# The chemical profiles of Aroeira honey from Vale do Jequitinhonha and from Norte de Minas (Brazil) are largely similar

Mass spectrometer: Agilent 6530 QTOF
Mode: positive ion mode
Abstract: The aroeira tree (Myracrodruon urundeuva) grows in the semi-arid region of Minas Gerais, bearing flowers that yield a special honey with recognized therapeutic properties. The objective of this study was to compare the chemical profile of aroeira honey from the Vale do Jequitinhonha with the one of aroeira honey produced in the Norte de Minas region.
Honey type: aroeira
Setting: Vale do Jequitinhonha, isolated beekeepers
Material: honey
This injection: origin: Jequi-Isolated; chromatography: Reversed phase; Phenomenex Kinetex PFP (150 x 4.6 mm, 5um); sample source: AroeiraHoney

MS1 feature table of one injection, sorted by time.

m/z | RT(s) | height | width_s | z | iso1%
401.084 | 144 | 1.1e3 | 4 | - | -
462.172 | 144 | 1.1e3 | 11 | - | -
426.160 | 144 | 1.1e3 | 6 | - | -
337.023 | 145 | 4.4e3 | 2 | - | -
355.109 | 145 | 4.0e3 | 2 | - | -
739.160 | 145 | 3.9e3 | 7 | 1 | 28
261.029 | 145 | 3.8e3 | 5 | - | -
161.029 | 145 | 3.8e3 | 5 | - | -
542.155 | 145 | 3.4e3 | 2 | - | -
547.147 | 145 | 3.3e3 | 3 | - | -
305.076 | 145 | 2.9e3 | 5 | - | -
273.081 | 145 | 2.9e3 | 3 | - | -
759.165 | 145 | 2.8e3 | 2 | - | -
775.133 | 145 | 2.8e3 | 2 | - | -
433.020 | 145 | 2.4e3 | 2 | - | -
451.612 | 145 | 2.1e3 | 2 | - | -
738.150 | 145 | 2.1e3 | 2 | - | -
439.051 | 145 | 1.4e3 | 3 | - | -
619.117 | 145 | 1.3e3 | 2 | - | -
272.119 | 145 | 1.1e3 | 4 | - | -
387.042 | 145 | 1.0e3 | 3 | - | -
316.105 | 145 | 9.9e2 | 3 | - | -
776.235 | 145 | 3.5e3 | 3 | 2 | 77
289.054 | 145 | 3.2e3 | 5 | - | -
704.715 | 145 | 2.2e3 | 2 | - | -
622.170 | 145 | 2.1e3 | 2 | - | -
186.077 | 145 | 2.0e3 | 8 | - | -
295.114 | 145 | 1.9e3 | 3 | - | -
140.985 | 145 | 1.8e3 | 5 | - | -
169.025 | 145 | 1.7e3 | 3 | - | -
445.123 | 145 | 1.7e3 | 4 | - | -
167.025 | 145 | 1.4e3 | 3 | - | -
696.216 | 145 | 1.4e3 | 2 | - | -
535.153 | 145 | 1.3e3 | 4 | - | -
243.018 | 145 | 1.2e3 | 3 | - | -
871.250 | 145 | 1.1e3 | 3 | - | -
270.064 | 146 | 3.2e3 | 3 | - | -
160.000 | 146 | 1.6e3 | 4 | - | -
126.055 | 146 | 1.6e3 | 5 | - | -
784.220 | 146 | 1.5e3 | 4 | - | -
430.155 | 146 | 1.3e3 | 3 | - | -
1028.315 | 146 | 1.2e3 | 4 | - | -
201.051 | 146 | 3.1e3 | 7 | - | -
132.065 | 146 | 2.4e3 | 5 | - | -
294.123 | 146 | 1.7e3 | 4 | - | -
237.005 | 146 | 1.4e3 | 2 | - | -
192.047 | 147 | 3.2e3 | 4 | - | -
102.092 | 147 | 2.8e3 | 4 | - | -
221.033 | 147 | 2.4e3 | 3 | - | -
173.028 | 147 | 2.1e3 | 4 | - | -
487.174 | 147 | 2.1e3 | 12 | - | -
938.286 | 147 | 1.2e3 | 5 | 2 | 128
283.071 | 147 | 1.2e3 | 3 | - | -
266.123 | 147 | 3.5e3 | 7 | - | -
182.996 | 147 | 3.4e3 | 6 | - | -
103.040 | 147 | 2.1e3 | 7 | - | -
152.987 | 147 | 1.9e3 | 7 | - | -
384.085 | 147 | 1.3e3 | 11 | - | -
530.163 | 147 | 1.2e3 | 3 | - | -
666.245 | 148 | 3.8e3 | 9 | - | -
364.086 | 148 | 3.8e3 | 6 | - | -
146.023 | 148 | 3.3e3 | 8 | - | -
198.969 | 148 | 2.3e3 | 7 | - | -
280.054 | 148 | 2.0e3 | 5 | - | -
198.095 | 148 | 1.3e3 | 7 | - | -
686.702 | 148 | 1.3e3 | 5 | - | -
849.231 | 148 | 1.2e3 | 5 | - | -
245.053 | 148 | 1.1e3 | 4 | - | -
545.137 | 148 | 1.1e3 | 4 | - | -
721.148 | 148 | 1.1e3 | 5 | - | -
542.148 | 148 | 1.0e3 | 5 | - | -
311.074 | 148 | 4.3e3 | 4 | - | -
125.024 | 148 | 4.3e3 | 7 | - | -
515.145 | 148 | 4.2e3 | 3 | 2 | 55
256.083 | 148 | 3.3e3 | 6 | - | -
137.023 | 148 | 3.1e3 | 5 | - | -
129.054 | 148 | 2.8e3 | 8 | - | -
489.101 | 148 | 2.8e3 | 3 | - | -
264.076 | 148 | 2.5e3 | 8 | - | -
307.013 | 148 | 2.4e3 | 5 | - | -
213.079 | 148 | 2.1e3 | 7 | - | -
159.076 | 148 | 2.1e3 | 7 | - | -
113.071 | 148 | 2.0e3 | 5 | - | -
238.072 | 148 | 2.0e3 | 5 | - | -
344.090 | 148 | 1.9e3 | 3 | - | -
630.223 | 148 | 1.7e3 | 4 | - | -
425.112 | 148 | 1.6e3 | 5 | - | -
111.008 | 148 | 1.6e3 | 4 | - | -
226.076 | 148 | 1.6e3 | 7 | - | -
677.196 | 148 | 1.6e3 | 4 | - | -
167.030 | 148 | 1.5e3 | 5 | - | -
577.109 | 148 | 1.5e3 | 5 | - | -
245.113 | 148 | 1.4e3 | 4 | - | -
259.042 | 148 | 1.3e3 | 3 | - | -
839.246 | 148 | 1.3e3 | 9 | - | -
506.139 | 148 | 1.3e3 | 2 | - | -
523.137 | 148 | 1.3e3 | 2 | - | -
920.284 | 148 | 1.2e3 | 6 | - | -
596.677 | 148 | 1.2e3 | 2 | - | -
159.042 | 148 | 1.1e3 | 5 | - | -
516.660 | 148 | 9.8e2 | 5 | - | -
605.176 | 149 | 4.4e3 | 6 | - | -
361.154 | 149 | 4.3e3 | 6 | - | -
274.109 | 149 | 4.1e3 | 6 | 1 | 30
153.055 | 149 | 4.1e3 | 5 | - | -
189.055 | 149 | 4.0e3 | 5 | - | -
101.024 | 149 | 3.3e3 | 5 | - | -
119.049 | 149 | 3.1e3 | 5 | - | -
243.087 | 149 | 3.1e3 | 6 | - | -
361.084 | 149 | 3.0e3 | 5 | - | -
469.166 | 149 | 2.6e3 | 4 | - | -
133.063 | 149 | 2.5e3 | 7 | - | -
649.219 | 149 | 2.4e3 | 7 | - | -
131.051 | 149 | 2.4e3 | 4 | - | -
434.621 | 149 | 2.2e3 | 3 | - | -
213.082 | 149 | 1.9e3 | 5 | - | -
919.292 | 149 | 1.6e3 | 5 | - | -
379.032 | 149 | 1.3e3 | 4 | - | -
161.061 | 149 | 4.6e3 | 4 | - | -
180.086 | 149 | 4.3e3 | 7 | - | -
195.066 | 149 | 4.0e3 | 4 | - | -
121.064 | 149 | 3.1e3 | 4 | - | -
179.071 | 149 | 3.1e3 | 5 | - | -
901.281 | 149 | 2.9e3 | 5 | 1 | 51
117.055 | 149 | 2.6e3 | 8 | - | -
613.192 | 149 | 2.4e3 | 5 | - | -
345.103 | 149 | 2.1e3 | 7 | - | -
217.053 | 149 | 2.0e3 | 4 | - | -
405.141 | 149 | 1.8e3 | 4 | - | -
265.110 | 149 | 1.8e3 | 4 | - | -
173.042 | 149 | 1.7e3 | 5 | - | -
141.055 | 149 | 1.6e3 | 8 | - | -
105.070 | 149 | 1.5e3 | 6 | - | -
685.196 | 149 | 1.4e3 | 3 | - | -
811.270 | 149 | 1.2e3 | 6 | - | -
649.125 | 149 | 1.0e3 | 5 | - | -
120.064 | 149 | 9.8e2 | 6 | - | -
567.194 | 150 | 4.4e3 | 4 | 1 | 26
541.152 | 150 | 4.2e3 | 5 | - | -
121.029 | 150 | 3.8e3 | 4 | - | -
291.040 | 150 | 3.6e3 | 4 | - | -
282.117 | 150 | 3.5e3 | 4 | - | -
729.245 | 150 | 3.0e3 | 4 | 1 | 38
208.064 | 150 | 2.7e3 | 5 | - | -
369.118 | 150 | 2.7e3 | 4 | - | -
255.093 | 150 | 2.6e3 | 3 | - | -
351.107 | 150 | 2.3e3 | 4 | - | -
703.204 | 150 | 2.1e3 | 5 | - | -
226.080 | 150 | 1.7e3 | 4 | - | -
157.050 | 150 | 1.6e3 | 5 | - | -
143.035 | 150 | 1.6e3 | 4 | - | -
455.118 | 150 | 1.4e3 | 2 | - | -
151.074 | 150 | 1.4e3 | 4 | - | -
100.048 | 150 | 1.3e3 | 3 | - | -
891.296 | 150 | 1.3e3 | 3 | - | -
187.063 | 150 | 1.2e3 | 5 | - | -
721.218 | 150 | 1.2e3 | 3 | - | -
317.089 | 150 | 1.1e3 | 4 | - | -
775.245 | 150 | 1.0e3 | 5 | - | -
403.125 | 150 | 4.5e3 | 5 | - | -
290.096 | 150 | 3.9e3 | 4 | - | -
559.166 | 150 | 3.3e3 | 4 | 1 | 28
113.024 | 150 | 2.6e3 | 10 | - | -
132.104 | 150 | 2.0e3 | 3 | - | -
565.177 | 150 | 1.7e3 | 4 | - | -
175.040 | 150 | 1.7e3 | 7 | - | -
1063.334 | 150 | 1.6e3 | 5 | 1 | 61
617.169 | 150 | 1.5e3 | 5 | - | -
453.092 | 150 | 1.4e3 | 4 | - | -
164.065 | 150 | 1.3e3 | 4 | - | -
196.066 | 150 | 1.3e3 | 5 | - | -
492.141 | 150 | 1.2e3 | 7 | - | -
631.211 | 150 | 1.1e3 | 3 | - | -
116.108 | 151 | 4.3e3 | 3 | - | -
125.061 | 151 | 1.8e3 | 6 | - | -
421.137 | 151 | 1.6e3 | 5 | - | -
167.069 | 151 | 1.3e3 | 7 | - | -
279.124 | 151 | 1.0e3 | 5 | - | -
276.109 | 151 | 3.3e3 | 3 | - | -
102.081 | 151 | 1.9e3 | 2 | - | -
374.166 | 152 | 4.5e3 | 7 | - | -
144.066 | 152 | 3.2e3 | 13 | - | -
296.134 | 152 | 2.5e3 | 5 | - | -
653.191 | 152 | 2.4e3 | 8 | - | -
797.232 | 152 | 1.7e3 | 6 | - | -
280.139 | 152 | 1.3e3 | 5 | - | -
162.113 | 152 | 3.9e3 | 3 | - | -
687.179 | 152 | 3.7e3 | 7 | 1 | 33
1157.359 | 152 | 3.3e3 | 5 | 1 | 40
1319.412 | 152 | 1.9e3 | 9 | 1 | 69
1481.466 | 152 | 1.3e3 | 9 | - | -
330.114 | 152 | 9.8e2 | 4 | - | -
100.076 | 153 | 1.6e3 | 3 | - | -
1172.357 | 153 | 1.5e3 | 5 | 2 | 81
758.226 | 153 | 1.4e3 | 6 | - | -
1253.380 | 153 | 1.0e3 | 4 | 2 | 117
929.280 | 153 | 2.1e3 | 5 | 2 | 92
282.110 | 153 | 1.5e3 | 3 | - | -
121.053 | 153 | 1.4e3 | 4 | - | -
1001.299 | 153 | 1.4e3 | 5 | - | -
